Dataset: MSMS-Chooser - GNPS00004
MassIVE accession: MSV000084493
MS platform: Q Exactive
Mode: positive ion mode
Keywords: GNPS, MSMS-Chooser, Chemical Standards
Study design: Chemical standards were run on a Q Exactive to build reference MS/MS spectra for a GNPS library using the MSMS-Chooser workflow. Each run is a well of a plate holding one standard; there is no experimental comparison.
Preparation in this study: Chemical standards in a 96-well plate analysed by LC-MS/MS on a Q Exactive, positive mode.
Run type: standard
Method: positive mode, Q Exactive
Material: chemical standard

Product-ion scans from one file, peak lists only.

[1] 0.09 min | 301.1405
      m/z INTENSITY
 301.1414       999
 193.1385        59
 128.9850        64
 120.8538        62
  86.0970        67
  77.9681        51
  62.9299        52

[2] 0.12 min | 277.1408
      m/z INTENSITY
 277.1411       999
 262.9289       156
 236.1098        37
 235.1694        94
 219.0980        44
 212.7662        37
 200.9897        42
 189.0905        42
 107.9898        38
  95.9314        35
  67.9936        35

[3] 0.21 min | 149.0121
      m/z INTENSITY
 121.0287       171
 120.9812        57
 102.9708       175
  84.9603       999

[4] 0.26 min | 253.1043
      m/z INTENSITY
 253.1050       999
 225.0434       115
 224.9392       104
 195.1001       102
 123.0420       168
  84.9601       108
  78.0666        74
  63.0190        60

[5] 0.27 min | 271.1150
      m/z INTENSITY
 271.1154       999
 260.9343       264
 241.1425       156
 197.0789       826
 186.2219       179
 137.0578       217
 123.0420       498
  84.9604       181
  83.0108       175
